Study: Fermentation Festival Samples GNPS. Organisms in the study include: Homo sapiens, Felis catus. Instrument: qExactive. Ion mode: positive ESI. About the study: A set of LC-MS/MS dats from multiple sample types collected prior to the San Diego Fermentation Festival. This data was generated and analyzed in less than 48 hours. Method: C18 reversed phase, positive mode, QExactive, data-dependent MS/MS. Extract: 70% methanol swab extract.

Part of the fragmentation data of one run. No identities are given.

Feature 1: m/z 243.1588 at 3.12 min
105.0702 24
107.0857 39
109.0650 34
109.1015 22
121.1015 18
123.0804 21
123.1168 35
125.0962 16
133.1012 100
135.0803 20
139.1116 52
151.1117 21
161.0962 16
165.1272 23
173.1322 62
191.1429 34
207.1380 23
209.1535 34

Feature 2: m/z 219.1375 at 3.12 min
109.0648 64
119.0854 54
121.1013 36
131.0852 52
133.1012 46
145.1008 34
159.0806 61
159.1164 100
161.0964 65
173.0960 50
173.1318 46
177.0903 35
189.0914 65
195.9430 51
201.0912 52
201.1267 42
203.1430 62
219.1393 99

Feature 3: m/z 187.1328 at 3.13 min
105.0702 6
107.0495 3
107.0859 4
109.1014 9
111.0808 7
123.1169 100
133.0650 3
133.1011 33
141.1271 6
145.0646 13
151.1118 10
159.0806 3
159.1164 2
169.1220 6
187.1323 21

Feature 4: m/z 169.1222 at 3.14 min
105.0702 20
107.0858 15
109.0651 5
109.1014 19
111.0443 2
111.0807 16
123.0809 5
123.1169 100
127.1118 5
133.1011 36
141.0548 2
141.1273 14
151.1116 13
169.1222 18

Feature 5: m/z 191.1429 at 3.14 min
105.0702 11
107.0857 3
116.9663 6
119.0855 6
121.1012 4
131.0855 24
133.0283 3
133.1011 100
135.0804 3
139.9820 11
145.1010 11
147.1166 3
149.0963 2
149.1323 4
158.1088 5
167.9768 22
173.1323 35
191.1428 10

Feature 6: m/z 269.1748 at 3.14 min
107.0859 18
109.1014 13
119.0857 17
121.1013 14
123.0805 41
125.0962 11
127.1118 28
131.0855 11
133.1012 11
137.0960 25
145.1011 17
155.1066 18
165.0909 24
170.0570 11
183.1014 100
233.1534 54
251.1635 13
269.1717 13

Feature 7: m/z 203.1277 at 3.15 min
107.0858 6
111.1170 12
119.0854 4
121.1012 76
131.0854 6
139.1116 100
149.0958 10
157.1215 3
167.1065 4
185.1171 8
203.1272 36

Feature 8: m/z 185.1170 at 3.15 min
101.0600 5
105.0701 3
107.0858 12
111.1170 15
115.1119 2
119.0855 3
121.1013 100
123.0805 2
131.0854 10
139.1116 47
149.0960 7
167.1063 4
185.1164 2

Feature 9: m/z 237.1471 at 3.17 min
107.0859 38
109.0651 79
119.0856 29
121.0648 28
121.1015 41
123.0808 30
133.1011 52
145.1013 32
149.0961 28
151.1121 29
159.1166 41
173.1322 34
177.0920 26
191.1066 35
191.1432 41
219.1020 39
219.1376 63
237.1480 100

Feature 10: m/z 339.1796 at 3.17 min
107.0858 28
109.0650 39
111.0808 32
119.0858 24
121.1015 22
123.0806 28
125.0962 35
135.0803 28
137.0963 29
149.0958 27
153.0909 44
163.1116 26
165.0908 35
275.0579 26
303.1583 27
303.1947 23
321.1681 24
339.1771 100

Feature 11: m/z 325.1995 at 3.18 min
107.0857 15
109.0650 16
113.0599 9
119.0855 12
123.0805 20
125.0960 14
127.1120 10
133.1011 11
135.0804 11
137.0959 11
149.0961 11
153.0907 10
161.0961 11
163.1116 12
209.1151 12
289.1786 21
307.1870 14
325.1972 100

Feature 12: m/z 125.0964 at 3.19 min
105.0703 3
107.0495 4
107.0858 60
109.0653 3
125.0961 100
